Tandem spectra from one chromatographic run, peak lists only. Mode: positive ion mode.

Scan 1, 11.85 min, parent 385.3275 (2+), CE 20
Ion m/z:
43.0536, 44.0496, 47.8837, 55.0156, 57.0710, 65.4155, 67.3917, 71.8993, 86.0945, 113.0577, 115.9264, 125.6531, 133.4957, 154.8401, 157.0403, 174.9888, 175.0082, 183.8978, 184.0695, 185.0718, 194.5798, 202.1100, 211.1505, 211.9944, 244.1615, 246.9124, 248.0570, 252.0688, 265.0939, 265.2759, 267.2661, 309.2784, 324.5487, 342.5915, 372.2520, 387.2033
rel. int.:
609, 719, 110, 658, 950, 110, 110, 110, 487, 719, 110, 110, 110, 110, 110, 682, 231, 110, 999, 560, 110, 110, 646, 329, 110, 110, 634, 548, 122, 329, 426, 110, 110, 110, 110, 451

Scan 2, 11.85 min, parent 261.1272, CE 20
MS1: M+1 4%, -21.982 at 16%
Ion m/z:
55.0170, 62.9936, 75.0243, 90.0966, 234.1551, 239.8314, 252.1560, 261.1302
rel. int.:
588, 744, 999, 176, 176, 176, 176, 744

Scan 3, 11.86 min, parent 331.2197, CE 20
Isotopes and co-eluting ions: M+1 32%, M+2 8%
Ion m/z:
55.0273, 149.9004, 150.9297, 151.0063, 154.9007, 158.9720, 161.0921, 169.8353, 195.1044, 208.9779, 269.0752, 270.9603, 295.8070, 298.2340, 307.2474, 315.0878, 331.2237
rel. int.:
127, 647, 422, 225, 633, 661, 436, 127, 661, 127, 577, 577, 127, 127, 127, 591, 999

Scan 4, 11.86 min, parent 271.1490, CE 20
Ion m/z:
41.0378, 43.0555, 52.7773, 61.2546, 72.0459, 128.6590, 134.4271, 135.0014, 157.2944, 160.1617, 161.1340, 169.9459, 173.1322, 181.0930, 201.1634, 204.6068, 205.4350, 210.2887, 212.9042, 218.2464, 222.5467, 227.2276, 234.4101, 254.2477
rel. int.:
689, 572, 87, 87, 504, 87, 87, 262, 87, 87, 543, 87, 592, 87, 213, 87, 87, 87, 87, 97, 87, 87, 87, 999

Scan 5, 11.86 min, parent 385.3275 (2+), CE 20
Ion m/z:
51.9392, 63.1686, 65.0371, 67.0538, 67.9321, 77.2281, 79.1348, 83.0854, 85.1000, 86.0965, 90.3982, 111.5118, 117.7203, 117.9097, 122.5332, 128.6911, 130.2218, 184.0697, 185.0739, 185.1043, 234.9490, 236.2333, 243.2096, 246.1966, 264.2652, 265.1214, 265.2653, 278.1694, 280.0782, 289.8684, 302.9729, 321.3570, 333.2028, 368.1391, 387.1888, 679.1780
rel. int.:
527, 83, 462, 453, 83, 83, 83, 416, 324, 370, 83, 675, 83, 83, 83, 92, 83, 518, 583, 222, 240, 398, 398, 416, 999, 185, 314, 361, 83, 83, 250, 83, 426, 426, 314, 92

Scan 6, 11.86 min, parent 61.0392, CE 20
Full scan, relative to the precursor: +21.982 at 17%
Ion m/z:
40.4230, 58.5590
rel. int.:
999, 999

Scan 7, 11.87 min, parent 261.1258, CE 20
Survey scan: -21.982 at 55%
Ion m/z:
55.0532, 57.0677, 112.0732, 121.1020, 128.0634, 133.1016, 261.1259
rel. int.:
118, 258, 285, 236, 75, 220, 999

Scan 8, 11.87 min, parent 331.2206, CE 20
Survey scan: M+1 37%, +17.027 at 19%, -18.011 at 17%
Ion m/z:
57.0687, 131.0914, 133.1074, 150.9110, 152.1083, 161.0541, 164.9181, 165.9737, 197.2241, 211.0004, 225.9330, 286.1447, 315.1941, 316.9446, 331.2225
rel. int.:
874, 187, 187, 624, 187, 187, 520, 895, 187, 187, 541, 791, 853, 208, 999

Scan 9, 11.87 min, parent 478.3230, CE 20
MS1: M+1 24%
Ion m/z:
57.0748, 60.0404, 61.0392, 91.0929, 152.9255, 201.0481, 203.9913, 212.1893, 216.9550, 221.8017, 227.0644, 228.9937, 279.1794, 281.8381, 289.1056, 301.1729, 303.1313, 307.7986, 326.1363, 329.0837, 337.2624, 371.1550, 379.3940, 386.7679, 394.1312, 413.2407, 417.1334, 423.0012, 433.4256, 436.5266, 460.2740, 478.3230
rel. int.:
630, 123, 684, 123, 123, 383, 123, 123, 123, 123, 383, 123, 123, 123, 534, 999, 452, 123, 123, 534, 588, 123, 123, 671, 123, 479, 356, 329, 123, 123, 342, 342

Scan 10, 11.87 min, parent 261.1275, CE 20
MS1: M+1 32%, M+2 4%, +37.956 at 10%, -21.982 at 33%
Ion m/z:
72.9347, 114.9941, 130.1465, 199.1445, 201.1614, 205.8316, 222.2513, 261.1267
rel. int.:
999, 191, 191, 574, 808, 191, 191, 680

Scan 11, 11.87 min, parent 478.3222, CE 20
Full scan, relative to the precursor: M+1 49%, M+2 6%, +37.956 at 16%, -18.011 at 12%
Ion m/z:
62.0593, 190.1636, 190.1817, 226.9500, 236.7868, 239.1764, 243.1732, 261.8361, 262.1922, 278.1723, 301.1745, 301.2111, 302.1788, 305.1715, 308.7755, 341.2947, 349.7413, 354.0106, 372.7199
rel. int.:
441, 225, 98, 255, 392, 255, 470, 98, 88, 274, 999, 333, 500, 333, 88, 362, 88, 333, 362

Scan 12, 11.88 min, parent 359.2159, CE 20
Ion m/z:
67.0525, 69.0667, 147.1156, 149.0744, 219.8019, 241.0939, 247.7825, 250.2499, 261.1440, 265.0760, 301.0639, 301.1696, 316.1149, 359.2170
rel. int.:
925, 407, 592, 166, 610, 166, 166, 425, 536, 166, 666, 777, 592, 999

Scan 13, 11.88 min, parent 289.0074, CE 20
Ion m/z:
41.2365, 42.0325, 53.0022, 53.5704, 55.0550, 86.2976, 87.5372, 104.2675, 112.3365, 119.7481, 123.7436, 141.3177, 169.0292, 189.8773, 195.0623, 209.1052, 247.1195
rel. int.:
75, 325, 408, 75, 508, 75, 75, 75, 75, 75, 75, 75, 92, 75, 216, 75, 999

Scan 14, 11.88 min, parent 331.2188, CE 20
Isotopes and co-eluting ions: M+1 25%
Ion m/z:
43.0165, 103.0527, 131.0465, 144.1607, 150.9054, 151.0730, 215.9610, 228.8938, 269.9319, 275.9116, 299.2548, 306.6911, 331.2199
rel. int.:
223, 182, 159, 41, 182, 41, 191, 41, 41, 41, 91, 41, 999

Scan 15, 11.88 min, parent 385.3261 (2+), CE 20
Ion m/z:
40.9213, 57.0713, 58.0693, 65.2872, 67.9321, 72.0885, 108.0863, 136.0481, 172.4177, 184.0701, 197.1297, 201.6968, 213.3631, 226.8487, 234.1148, 241.1888, 247.0949, 251.3705, 261.6021, 296.7593, 308.1599, 332.1528, 336.0369, 340.3523, 372.6949, 385.3229, 461.8945, 539.8693, 602.9336, 609.1010, 670.4244, 683.7734, 693.2340, 737.1104, 745.8841
rel. int.:
115, 218, 54, 54, 54, 321, 297, 206, 54, 999, 285, 54, 54, 54, 254, 224, 200, 54, 54, 54, 254, 54, 54, 230, 54, 194, 54, 54, 54, 54, 54, 54, 54, 54, 54

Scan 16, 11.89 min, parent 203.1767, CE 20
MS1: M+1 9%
Ion m/z:
55.0539, 67.0537, 81.0678, 84.0781, 112.1301, 115.0535, 131.0839
rel. int.:
999, 762, 796, 152, 152, 728, 914

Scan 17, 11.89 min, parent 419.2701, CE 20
Ion m/z:
81.0690, 117.0683, 146.8818, 155.0076, 159.0280, 171.8897, 172.1121, 185.8850, 185.9033, 204.2562, 217.0249, 227.1707, 243.1283, 271.8461, 280.1052, 305.3481, 325.2799, 357.8682, 407.3264, 419.2742
rel. int.:
285, 326, 398, 897, 367, 92, 469, 398, 194, 92, 764, 92, 601, 92, 367, 214, 173, 92, 92, 999

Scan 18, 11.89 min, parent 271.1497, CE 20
Ion m/z:
43.0166, 44.2175, 45.0112, 46.0368, 53.0365, 57.0721, 61.0456, 62.7072, 67.0538, 79.4259, 81.1950, 87.1142, 90.9579, 105.0675, 121.0609, 149.1361, 153.0696, 155.0357, 168.9945, 173.7245, 206.2377, 254.2441, 257.6767
rel. int.:
926, 164, 363, 836, 963, 745, 164, 164, 999, 164, 164, 164, 164, 472, 818, 726, 818, 164, 872, 164, 164, 509, 164

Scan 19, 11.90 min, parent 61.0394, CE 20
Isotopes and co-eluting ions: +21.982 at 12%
Ion m/z:
40.7113
rel. int.:
999

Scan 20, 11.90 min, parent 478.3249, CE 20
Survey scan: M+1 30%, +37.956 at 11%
Ion m/z:
55.9381, 111.1151, 114.0153, 150.0778, 152.9993, 155.0086, 213.1588, 217.9980, 239.0163, 295.0506, 301.1737, 303.3039, 313.9450, 334.7905, 337.2642, 340.9005, 354.9899, 360.3373, 394.2719, 400.7551, 417.2152, 425.0700, 426.2917, 446.8389, 459.2729, 470.6915, 478.3294
rel. int.:
60, 300, 60, 60, 60, 460, 73, 60, 180, 60, 999, 67, 60, 60, 80, 60, 60, 60, 306, 60, 206, 140, 333, 60, 173, 60, 193

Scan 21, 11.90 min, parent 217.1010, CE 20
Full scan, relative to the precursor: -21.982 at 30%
Ion m/z:
51.9392, 55.0542, 72.8916, 74.0759, 80.9473, 106.9032, 139.8418, 191.9622, 195.9679, 196.1616
rel. int.:
516, 999, 150, 150, 716, 150, 150, 150, 150, 150

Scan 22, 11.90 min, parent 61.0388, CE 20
Ion m/z:
51.7388
rel. int.:
999

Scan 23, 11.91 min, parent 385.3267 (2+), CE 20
Ion m/z:
45.0343, 52.0354, 55.0169, 60.5897, 68.0877, 76.3439, 93.0686, 96.0058, 101.3101, 111.2729, 116.9032, 124.9989, 135.2301, 149.0400, 149.3720, 155.2981, 156.1182, 170.7336, 184.0700, 190.2977, 214.0958, 221.7455, 231.1685, 242.6700, 244.0755, 245.0199, 264.2654, 344.0559, 352.0468, 357.6720, 368.3313, 390.0945, 433.4060, 440.6806, 464.8447, 465.0006
rel. int.:
547, 86, 327, 86, 86, 86, 86, 86, 86, 86, 86, 538, 86, 471, 86, 86, 336, 86, 490, 86, 183, 86, 317, 307, 86, 394, 999, 384, 250, 86, 250, 96, 86, 86, 86, 86

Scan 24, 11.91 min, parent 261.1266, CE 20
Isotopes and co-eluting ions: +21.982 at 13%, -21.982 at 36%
Ion m/z:
82.0626, 111.0906, 149.1314, 196.1484, 203.9509, 213.1428, 216.0900, 223.8475, 231.1369, 238.0433, 242.7220, 254.0664, 261.1288
rel. int.:
46, 46, 256, 46, 46, 46, 46, 46, 46, 46, 46, 46, 999

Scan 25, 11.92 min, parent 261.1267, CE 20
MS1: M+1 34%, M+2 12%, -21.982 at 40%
Ion m/z:
42.0606, 55.9360, 56.9415, 62.0939, 88.9134, 101.1361, 129.0672, 136.0854, 163.9323, 174.8699, 216.0161, 223.1191, 245.2262, 261.1249
rel. int.:
174, 680, 999, 130, 261, 130, 478, 608, 217, 130, 130, 130, 290, 565

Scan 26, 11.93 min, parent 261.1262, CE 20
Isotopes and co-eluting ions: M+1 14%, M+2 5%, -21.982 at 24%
Ion m/z:
55.0177, 55.9348, 61.9751, 68.9737, 80.9176, 144.9539, 159.1925, 191.1806, 244.8422, 261.1248
rel. int.:
478, 330, 96, 234, 96, 404, 96, 563, 96, 999

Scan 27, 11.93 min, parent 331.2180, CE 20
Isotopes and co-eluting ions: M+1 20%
Ion m/z:
55.9343, 71.0845, 100.0516, 104.8622, 110.1302, 146.8128, 174.8408, 231.0977, 331.2202
rel. int.:
281, 351, 70, 70, 70, 70, 70, 148, 999

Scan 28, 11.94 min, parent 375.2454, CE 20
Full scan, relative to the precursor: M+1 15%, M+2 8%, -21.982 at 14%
Ion m/z:
81.0166, 82.9291, 133.0824, 188.0687, 204.1170, 214.7958, 229.1442, 255.9991, 269.9654, 284.8094, 357.1485, 358.9632, 372.3642, 375.2456
rel. int.:
19, 19, 81, 118, 19, 19, 45, 19, 19, 47, 39, 19, 19, 999

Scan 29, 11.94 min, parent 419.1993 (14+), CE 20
Ion m/z:
40.9564, 55.0551, 71.0834, 76.0379, 95.0850, 98.9889, 109.1000, 116.0535, 119.0836, 136.0484, 171.0224, 172.1149, 199.0177, 203.1791, 214.8784, 243.1308, 305.1320, 321.2271, 341.4056, 419.1960, 421.2840, 422.2478, 423.0309, 446.5865, 478.3270, 483.4930, 505.3414, 529.6598, 686.7481, 728.2698, 775.1837, 860.1518, 975.9645, 989.1332, 1058.1777, 1058.6277
rel. int.:
127, 957, 816, 717, 478, 760, 999, 690, 422, 422, 211, 535, 352, 661, 661, 816, 408, 844, 127, 267, 690, 971, 127, 127, 352, 127, 619, 127, 127, 127, 127, 127, 127, 746, 127, 127

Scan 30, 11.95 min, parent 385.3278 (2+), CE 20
Ion m/z:
40.5270, 43.3274, 44.0485, 47.8076, 56.0558, 57.0698, 71.0846, 80.5716, 84.0983, 95.1024, 97.2510, 109.2643, 117.2842, 124.9965, 134.4016, 142.3060, 157.0979, 175.0422, 214.3607, 240.7670, 242.1978, 246.6555, 261.1477, 264.2626, 265.2650, 273.9778, 282.8839, 290.3663, 310.0085, 314.0063, 335.8525, 371.1429, 379.1430, 387.2381, 388.9251, 513.0978
rel. int.:
74, 74, 363, 74, 429, 726, 355, 74, 74, 74, 74, 74, 74, 999, 74, 74, 371, 314, 74, 74, 305, 380, 396, 603, 479, 74, 74, 74, 74, 74, 74, 74, 74, 347, 74, 74

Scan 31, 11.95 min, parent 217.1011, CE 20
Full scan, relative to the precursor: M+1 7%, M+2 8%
Ion m/z:
56.9404, 60.0817, 105.0695, 105.8819, 115.9670, 159.0243, 163.0311
rel. int.:
400, 963, 672, 164, 164, 563, 999

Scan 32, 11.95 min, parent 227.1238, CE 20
Ion m/z:
41.7640, 49.6928, 53.0381, 55.1276, 61.8489, 63.1986, 63.4788, 65.2237, 67.0538, 72.1728, 78.1563, 81.0687, 91.2835, 96.9537, 117.0360, 151.0381, 217.2560
rel. int.:
140, 140, 999, 140, 140, 140, 140, 140, 734, 140, 140, 546, 140, 140, 656, 983, 140

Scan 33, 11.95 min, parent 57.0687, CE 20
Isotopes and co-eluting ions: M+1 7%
Ion m/z:
45.7013
rel. int.:
999

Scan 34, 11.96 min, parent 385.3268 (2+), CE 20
Ion m/z:
41.0381, 47.8076, 51.4070, 55.0550, 57.0686, 63.8987, 85.1422, 91.1244, 102.2615, 102.8855, 107.0884, 108.0082, 121.6197, 123.0592, 123.5583, 135.9329, 143.6629, 159.1115, 175.1093, 184.0247, 184.0719, 185.0721, 187.0593, 208.9983, 211.1304, 251.1754, 286.7460, 297.1841, 346.7876, 352.0584, 372.7373, 390.9456, 403.8730, 421.4548, 429.6447, 447.3317
rel. int.:
461, 99, 99, 560, 461, 428, 99, 99, 99, 99, 494, 340, 99, 99, 99, 99, 99, 318, 439, 230, 999, 384, 571, 746, 450, 406, 99, 648, 99, 99, 99, 99, 99, 99, 99, 318

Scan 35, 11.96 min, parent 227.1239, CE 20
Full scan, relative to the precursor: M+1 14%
Ion m/z:
45.0323, 46.0652, 56.0537, 161.8849
rel. int.:
425, 999, 500, 112

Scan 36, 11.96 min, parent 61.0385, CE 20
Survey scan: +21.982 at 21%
Ion m/z:
50.1637
rel. int.:
999

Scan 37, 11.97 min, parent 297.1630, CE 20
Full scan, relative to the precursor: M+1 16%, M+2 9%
Ion m/z:
40.0144, 45.0331, 60.9438, 108.0780, 115.0361, 122.0014, 144.0210, 151.1369, 219.0485, 225.9529, 227.2300, 272.9590, 283.0297, 297.1615
rel. int.:
138, 430, 138, 799, 615, 138, 138, 815, 630, 461, 138, 138, 338, 999

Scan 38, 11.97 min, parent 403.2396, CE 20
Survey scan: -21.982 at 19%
Ion m/z:
67.0540, 80.9456, 86.0976, 152.9294, 209.9788, 221.8204, 226.8487, 263.0627, 286.7939, 343.8436, 343.9165, 348.1762, 371.6881, 391.8380, 403.2422
rel. int.:
453, 219, 351, 70, 70, 70, 70, 320, 70, 70, 70, 304, 70, 70, 999

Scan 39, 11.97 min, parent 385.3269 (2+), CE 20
Ion m/z:
46.8646, 61.8687, 62.0616, 82.0616, 123.1185, 137.7568, 151.2353, 156.8689, 161.1295, 167.7443, 184.0699, 189.0577, 224.1702, 227.7567, 231.2037, 236.2325, 237.2336, 264.2617, 285.1774, 312.6709, 318.3886, 329.1194, 360.4119, 398.0349, 452.0035, 464.3027, 477.7010, 518.9246, 608.6124, 620.8484, 719.6428, 742.4540
rel. int.:
76, 76, 579, 411, 210, 76, 76, 76, 361, 76, 999, 353, 361, 462, 470, 344, 344, 504, 327, 76, 76, 134, 76, 76, 76, 76, 76, 76, 76, 76, 76, 76

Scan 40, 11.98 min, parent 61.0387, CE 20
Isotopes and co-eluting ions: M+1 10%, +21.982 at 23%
Ion m/z:
45.9140, 48.5209
rel. int.:
999, 999

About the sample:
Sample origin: Homo sapiens
Instrument: Bruker TIMS tof MS
Sample: material: urine; extract: FASP filtrate; sample source: Urine; chromatography: Reversed phase; Bruker Intensity Solo 1.8 C18-2 (2.1 × 100 mm 1.8 μm 90 Å); factor: Metabolite peak Area
Project: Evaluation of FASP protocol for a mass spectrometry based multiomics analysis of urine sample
